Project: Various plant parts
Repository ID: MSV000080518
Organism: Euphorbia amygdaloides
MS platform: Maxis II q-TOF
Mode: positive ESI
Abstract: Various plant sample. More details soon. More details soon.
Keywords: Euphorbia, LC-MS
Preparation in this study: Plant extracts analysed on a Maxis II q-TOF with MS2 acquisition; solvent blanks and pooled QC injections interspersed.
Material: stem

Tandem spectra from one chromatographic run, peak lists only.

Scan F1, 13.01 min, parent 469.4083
strong (>30%): 210.116 228.126
medium (5-30%): 113.133 182.120 211.118 229.128 322.240 340.251 452.374 453.378
weak (<5%): 136.115 155.106 164.107 171.069 200.130 323.244 341.254 413.269

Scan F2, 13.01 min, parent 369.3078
strong (>30%): 127.040
medium (5-30%): 99.044 128.043 145.052
weak (<5%): 71.084 113.134 146.054 257.179

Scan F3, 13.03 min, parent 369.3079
strong (>30%): 127.040
medium (5-30%): 99.044 128.043 145.051 257.176
weak (<5%): 71.085 100.048 113.134 146.053 369.303

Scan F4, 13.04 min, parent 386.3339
strong (>30%): 127.040 145.051
medium (5-30%): 99.044 113.132 128.043 257.176 369.301
weak (<5%): 71.085 129.046 146.054 239.165 258.179 297.187 370.304

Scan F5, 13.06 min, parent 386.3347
strong (>30%): 127.040 145.051
medium (5-30%): 99.044 113.133 128.043 239.166 257.177 369.301
weak (<5%): 71.085 129.045 146.054 240.172 258.180 297.185 370.303

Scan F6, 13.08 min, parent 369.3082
strong (>30%): 127.040
medium (5-30%): 99.044 128.043 145.051
weak (<5%): 71.085 100.048 113.133 146.055 257.176

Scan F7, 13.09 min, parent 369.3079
strong (>30%): 127.040
medium (5-30%): 99.044 128.044 145.051 257.175
weak (<5%): 71.085 100.049 113.135 146.055 258.187

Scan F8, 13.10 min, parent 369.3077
strong (>30%): 127.040
medium (5-30%): 99.044 128.042 145.051 257.177
weak (<5%): 71.085 81.033 100.048 113.135 146.054 239.167 258.186

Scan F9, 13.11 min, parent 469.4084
strong (>30%): 210.115 228.125
medium (5-30%): 113.132 182.118 211.118 229.127 322.239 340.249 452.372 453.377
weak (<5%): 71.085 136.113 155.108 164.108 200.130 208.098 323.241 341.251

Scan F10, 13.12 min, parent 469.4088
strong (>30%): 210.115 228.125
medium (5-30%): 113.134 136.112 182.119 208.098 211.118 229.128 322.238 340.250 452.373 453.377
weak (<5%): 71.084 155.108 164.108 200.132 323.242 341.252

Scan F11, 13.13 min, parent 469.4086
strong (>30%): 210.114 228.125
medium (5-30%): 113.133 182.118 208.098 211.117 229.128 322.238 340.248 341.253 452.371 453.376
weak (<5%): 136.113 164.108 171.067 200.130 226.107 323.240

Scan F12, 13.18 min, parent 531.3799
strong (>30%): 531.373
medium (5-30%): 88.073 435.363 473.310 493.363 529.436
weak (<5%): 119.088 134.071 134.108 167.076 177.173 225.162 245.226 311.243 341.171 462.306 474.324 488.935

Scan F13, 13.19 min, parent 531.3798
strong (>30%): 88.074 249.166 297.197 453.374 473.314 491.395 493.349
medium (5-30%): 111.084 131.091 135.076 149.137 191.175 197.049 237.120 269.181 417.242 435.415 474.364

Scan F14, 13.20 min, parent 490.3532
strong (>30%): 473.318 474.321
medium (5-30%): 417.256 453.375 454.376 475.327
weak (<5%): 361.192 418.262 435.362 436.372 455.372 475.399

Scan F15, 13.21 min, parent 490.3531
strong (>30%): 473.319 474.322
medium (5-30%): 417.256 453.374
weak (<5%): 361.197 418.263 435.368 436.363 454.377 475.323 475.400 476.332

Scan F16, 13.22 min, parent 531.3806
strong (>30%): 88.074 205.161 473.310
medium (5-30%): 88.123 151.144 237.133 265.859 271.146 288.691 296.857 298.885 304.270 313.250 313.951 409.349 454.382 474.398 529.434

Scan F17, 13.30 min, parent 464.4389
strong (>30%): 447.404
medium (5-30%): 89.059 133.087 177.113 195.124 448.407 449.406
weak (<5%): 85.100 99.117 107.070 113.134 134.094 151.099 155.181 169.206 178.122 196.135 341.340

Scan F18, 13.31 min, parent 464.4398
strong (>30%): 195.124 447.405
medium (5-30%): 89.058 133.087 177.114 448.407
weak (<5%): 71.085 85.099 90.060 107.071 117.089 151.098 169.199 196.129 297.310 341.340 447.456 449.406

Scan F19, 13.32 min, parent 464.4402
strong (>30%): 447.406 448.407
medium (5-30%): 89.058 133.087 177.115 195.125
weak (<5%): 71.084 97.100 107.068 111.119 113.134 151.098 169.195 196.127 341.344 447.469 448.459 449.414

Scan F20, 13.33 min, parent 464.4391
strong (>30%): 447.405
medium (5-30%): 89.060 133.087 177.113 195.124 448.409
weak (<5%): 71.085 85.100 99.123 107.071 113.131 117.091 127.149 141.163 151.098 155.183 341.342 449.414

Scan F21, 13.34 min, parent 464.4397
strong (>30%): 195.125 447.404
medium (5-30%): 89.058 133.087 177.114 196.129 448.407
weak (<5%): 71.083 85.101 99.119 134.088 135.102 151.099 195.157 253.287 313.307 341.339 449.409

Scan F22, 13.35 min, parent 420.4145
strong (>30%): 151.098 403.379
medium (5-30%): 89.060 133.086 152.102 404.382
weak (<5%): 85.101 90.064 97.103 99.119 107.069 169.194 253.291 341.340 360.320 400.326 403.456 405.382

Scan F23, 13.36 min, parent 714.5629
strong (>30%): 262.255 516.477 534.488 535.492 696.541 697.544
medium (5-30%): 233.227 250.257 263.256 272.260 280.269 504.474 517.481 518.491 536.497 698.545
weak (<5%): 245.231 505.477

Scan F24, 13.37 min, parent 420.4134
strong (>30%): 151.098 403.379
medium (5-30%): 89.059 133.087 152.104 404.381
weak (<5%): 71.085 85.102 99.116 107.073 113.132 127.148 141.164 253.293 341.345 360.326 400.328 405.386

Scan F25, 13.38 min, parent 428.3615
strong (>30%): 151.077 191.109
medium (5-30%): 81.069 95.084 135.118 137.135 152.080 163.150 165.092 191.181 205.195 219.141 411.328 412.330
weak (<5%): 109.101 123.117 149.133 192.113

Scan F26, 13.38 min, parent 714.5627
strong (>30%): 262.255 516.477 534.488 535.492 696.540 697.543
medium (5-30%): 233.227 263.257 272.260 280.265 504.479 517.482 518.490 536.496 698.545
weak (<5%): 245.228 250.255 519.496

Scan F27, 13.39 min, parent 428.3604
strong (>30%): 151.077 191.109
medium (5-30%): 81.069 109.104 137.132 149.133 152.082 163.151 165.092 191.181 192.113 205.196 219.140 411.326 412.331
weak (<5%): 95.087 123.119 247.245

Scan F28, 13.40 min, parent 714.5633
strong (>30%): 262.255 516.478 534.488 535.492 696.541 697.543
medium (5-30%): 245.228 263.257 272.260 280.263 504.479 517.482 518.491 536.494
weak (<5%): 233.228 250.257 519.500 698.550

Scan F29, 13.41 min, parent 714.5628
strong (>30%): 262.255 516.477 534.488 535.491 696.541 697.545
medium (5-30%): 233.230 245.229 250.254 263.258 272.261 280.266 504.477 517.479 518.493 536.494 698.544
weak (<5%): 505.484

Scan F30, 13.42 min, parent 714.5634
strong (>30%): 262.255 516.478 534.488 535.491 696.539 697.543
medium (5-30%): 250.254 263.258 272.262 280.266 504.479 517.482 518.490 536.494 698.547
weak (<5%): 121.103 233.229 245.229

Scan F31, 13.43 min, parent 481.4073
strong (>30%): 222.115 240.125
medium (5-30%): 194.121 223.116 241.129 334.239 335.242 352.250 464.374 465.375
weak (<5%): 113.133 148.115 167.107 176.109 212.128 224.118 334.300 353.250

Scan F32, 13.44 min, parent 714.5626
strong (>30%): 262.254 516.477 534.488 535.493 696.541 697.544
medium (5-30%): 245.230 250.253 263.258 272.259 280.266 504.476 517.477 518.496 536.489
weak (<5%): 233.229 295.172 698.546

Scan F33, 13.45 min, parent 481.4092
strong (>30%): 222.115 240.126
medium (5-30%): 194.119 223.119 241.128 334.238 335.243 352.248 464.372 465.376
weak (<5%): 113.133 167.108 176.109 194.145 212.131 224.121 334.280 353.253

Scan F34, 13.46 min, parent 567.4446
strong (>30%): 248.131 266.141
medium (5-30%): 202.125 249.132 267.144 378.264
weak (<5%): 174.132 175.111 203.127 220.135 230.121 238.147 268.146 313.180 379.270 490.401

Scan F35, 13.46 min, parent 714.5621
strong (>30%): 262.254 295.169 516.475 534.486 696.536 697.548
medium (5-30%): 177.128 263.255 313.180 365.211 383.219 399.198 504.477 505.256 517.479 518.491 535.490 698.544

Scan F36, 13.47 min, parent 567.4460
strong (>30%): 248.130 266.141
medium (5-30%): 202.125 249.133 267.143 378.264 379.267
weak (<5%): 175.113 203.126 220.136 221.121 230.119 268.145 284.151 380.269 490.386 491.394 550.409

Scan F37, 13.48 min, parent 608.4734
strong (>30%): 606.434
medium (5-30%): 85.100 152.116 217.127 217.152 235.136 258.146 276.160 277.165 304.155 313.179 322.165 336.183 354.185 364.188 434.293 435.288 469.360

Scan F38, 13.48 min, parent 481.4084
strong (>30%): 222.114 240.125
medium (5-30%): 194.120 223.118 241.128 334.238 335.241 352.250 464.373 465.377
weak (<5%): 113.132 148.115 167.107 176.109 195.122 212.131 224.121 353.251

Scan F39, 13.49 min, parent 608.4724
strong (>30%): 276.166 606.437
medium (5-30%): 80.949 124.040 128.951 207.143 251.191 257.119 258.153 281.314 285.272 295.169 304.159 313.186 314.256 336.185 434.297 435.323

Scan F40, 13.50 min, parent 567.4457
strong (>30%): 248.130 266.140 378.264
medium (5-30%): 202.124 249.132 267.143 379.268
weak (<5%): 174.130 175.115 203.123 220.135 221.117 230.119 250.133 268.146 396.272 490.386 550.407

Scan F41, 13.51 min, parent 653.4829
strong (>30%): 292.155 310.165 352.177
medium (5-30%): 246.151 274.145 293.158 311.169 353.177 464.299
weak (<5%): 228.138 247.133 247.150 265.144 334.163 404.278 422.288 465.300 576.423

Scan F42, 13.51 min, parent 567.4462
strong (>30%): 248.130 266.140 378.264
medium (5-30%): 202.124 249.132 267.143 379.267
weak (<5%): 147.120 175.115 220.134 221.118 230.118 250.135 268.145 313.179 380.269 490.389 550.407

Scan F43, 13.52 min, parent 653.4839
strong (>30%): 292.156 310.166 352.175
medium (5-30%): 246.149 274.144 293.159 311.167 353.178 422.291 464.299
weak (<5%): 247.134 256.135 265.148 294.161 334.163 404.279 465.300 576.420

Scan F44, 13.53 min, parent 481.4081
strong (>30%): 222.114 240.125
medium (5-30%): 113.133 194.119 223.117 241.128 334.238 352.249 464.371 465.376
weak (<5%): 71.083 148.114 167.107 176.108 212.129 224.118 335.241 353.255

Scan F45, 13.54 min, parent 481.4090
strong (>30%): 222.114 240.125
medium (5-30%): 113.133 194.120 223.117 241.128 334.238 352.249 464.375
weak (<5%): 148.113 167.107 176.109 195.121 212.131 224.119 335.241 353.255 465.375

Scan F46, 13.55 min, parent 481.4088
strong (>30%): 222.114 240.125
medium (5-30%): 194.119 223.118 241.128 334.238 352.249 464.373 465.376
weak (<5%): 113.133 148.114 167.108 176.107 212.130 224.119 335.243 353.254 466.380

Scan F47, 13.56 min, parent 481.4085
strong (>30%): 222.115 240.125
medium (5-30%): 194.119 223.118 241.129 334.239 352.250 464.372 465.377
weak (<5%): 71.084 113.133 148.112 167.107 176.109 212.130 335.242 353.254 481.404

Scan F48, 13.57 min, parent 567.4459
strong (>30%): 266.140
medium (5-30%): 248.129 267.143 378.264
weak (<5%): 175.112 202.124 220.136 230.119 249.134 268.147 284.150 379.268 490.386

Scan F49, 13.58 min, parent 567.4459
strong (>30%): 266.140
medium (5-30%): 248.130 267.144 378.265
weak (<5%): 175.112 202.124 220.134 230.118 249.133 268.146 284.150 379.268 490.389

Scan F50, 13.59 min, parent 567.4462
strong (>30%): 266.140
medium (5-30%): 248.130 267.143 378.264
weak (<5%): 202.125 220.135 230.119 249.133 268.144 379.264 490.385

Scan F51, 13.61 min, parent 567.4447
strong (>30%): 266.141
medium (5-30%): 248.129 267.145 378.261
weak (<5%): 174.131 202.123 220.134 230.120 249.133 268.144 313.183 379.264 490.385 551.437

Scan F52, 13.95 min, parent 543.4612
strong (>30%): 88.074 102.094 313.177
medium (5-30%): 88.980 124.046 133.090 145.124 159.118 175.071 192.919 201.169 211.112 212.117 239.182 252.151 295.172 315.191 446.824

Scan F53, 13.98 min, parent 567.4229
strong (>30%): 83.021 507.380
medium (5-30%): 295.170 313.176 314.183 508.379 565.339
weak (<5%): 80.946 80.958 82.943 124.037 133.061 175.076 207.123 227.132 248.126 266.143 296.173

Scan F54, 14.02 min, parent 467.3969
strong (>30%): 109.103 137.132 269.228 329.248 407.366 465.373
medium (5-30%): 135.119 163.148 229.197 255.210 270.229 271.242 283.242 289.215 297.260 343.263 357.285 408.368

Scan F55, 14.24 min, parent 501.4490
strong (>30%): 407.373 425.375 441.298
medium (5-30%): 135.118 137.129 175.146 189.161 191.183 192.180 201.168 217.201 229.197 269.231 408.371 426.377 442.304 467.388 483.415

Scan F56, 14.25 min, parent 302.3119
strong (>30%): 257.249 285.279
medium (5-30%): 258.252 275.259 276.267 286.283
weak (<5%): 85.099 95.085 97.066 103.076 117.090 135.109 149.135 153.131 163.143 177.162 182.166 239.241

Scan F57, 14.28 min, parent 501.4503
strong (>30%): 407.370 425.379
medium (5-30%): 123.115 135.120 147.117 149.136 191.181 201.165 203.180 205.198 217.197 249.190 408.374 426.382 441.302 442.297 467.391 484.406

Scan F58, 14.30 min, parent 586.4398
strong (>30%): 213.079 253.072 285.135 309.135 383.206 397.259
medium (5-30%): 163.076 181.050 193.052 209.082 211.060 229.073 254.074 267.121 269.140 310.140 399.278 439.269

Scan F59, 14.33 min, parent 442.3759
strong (>30%): 165.093
medium (5-30%): 137.133 166.096 205.124 425.340
weak (<5%): 81.070 95.086 109.101 123.118 149.134 163.150 179.106 191.181 205.197 206.128 233.155 301.216 426.343

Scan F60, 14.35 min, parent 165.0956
strong (>30%): 165.092
medium (5-30%): 137.097
weak (<5%): 95.082 108.081 109.101 119.091 122.071 124.084 147.080 148.097

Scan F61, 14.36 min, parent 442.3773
strong (>30%): 165.093
medium (5-30%): 137.134 166.095 205.124 425.341
weak (<5%): 81.069 95.085 109.101 123.117 149.133 163.149 179.108 191.180 205.196 206.127 233.155 301.216 426.344

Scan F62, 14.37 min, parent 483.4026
strong (>30%): 424.332 425.339
medium (5-30%): 165.093 209.099 424.389 426.343
weak (<5%): 109.102 135.119 149.130 166.097 205.124 205.197 208.104 217.193 248.136 301.222 423.359 441.306

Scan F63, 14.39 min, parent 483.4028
strong (>30%): 165.093 424.334 425.339
medium (5-30%): 137.134 191.183 205.122 208.105 209.102 423.364 426.342
weak (<5%): 166.096 203.111 205.196 249.132 407.368 441.301 467.387 469.346

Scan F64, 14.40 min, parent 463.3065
strong (>30%): 94.075 103.940 109.102 110.118 124.117 135.122 147.116 147.135 177.165 201.171 217.195 219.208 221.186 262.266 265.930 406.253 427.397 461.354

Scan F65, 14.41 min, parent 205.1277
strong (>30%): 177.129 187.110 190.098
medium (5-30%): 80.945 98.033 109.100 122.079 123.118 129.064 136.085 144.099 149.098 159.149 163.077 169.092 175.076 175.110 191.107

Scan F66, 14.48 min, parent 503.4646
strong (>30%): 425.375 441.296 467.388 489.421
medium (5-30%): 95.094 121.100 149.130 192.182 219.178 243.120 249.190 323.279 408.368 423.357 436.976 442.299 443.300 501.297

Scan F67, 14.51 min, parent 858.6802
strong (>30%): 678.602 679.604
medium (5-30%): 660.591 661.595 680.607 840.652 841.659
weak (<5%): 123.119 261.224 278.249 279.247 296.256 381.331 662.596 681.610 696.613 697.624 842.658

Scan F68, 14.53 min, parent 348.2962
strong (>30%): 124.040
medium (5-30%): 124.066 125.044
weak (<5%): 83.090 85.100 111.035 123.962 224.057 225.282 239.239 241.119 282.071 306.190 313.269 313.316 315.205 320.329 321.023

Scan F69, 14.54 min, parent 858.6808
strong (>30%): 678.602 679.605
medium (5-30%): 660.592 661.595 680.609 840.653 841.653
weak (<5%): 261.224 278.249 381.337 662.589 678.741 696.617

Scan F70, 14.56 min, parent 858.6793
strong (>30%): 678.603 679.606
medium (5-30%): 660.592 661.591 680.605 840.659 841.656
weak (<5%): 278.247 279.234 382.371 642.581 662.597 678.705 696.609 822.655

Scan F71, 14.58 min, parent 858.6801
strong (>30%): 678.602 679.606
medium (5-30%): 660.591 661.596 680.607 840.657 841.656
weak (<5%): 278.250 378.197 662.599 678.690 696.607 842.675

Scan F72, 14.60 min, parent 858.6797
strong (>30%): 678.603 679.606
medium (5-30%): 660.594 661.599 680.609 840.658 841.657
weak (<5%): 261.223 296.265 494.275 662.599 681.610 842.670

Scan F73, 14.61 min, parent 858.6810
strong (>30%): 678.604 679.607
medium (5-30%): 660.592 661.592 680.609 840.656 841.659
weak (<5%): 261.222 662.604 681.616

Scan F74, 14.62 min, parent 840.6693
strong (>30%): 678.603 679.604
medium (5-30%): 660.592 661.593 680.611
weak (<5%): 88.079 260.239 261.224 278.249 279.240 382.372 480.257 662.603 678.719
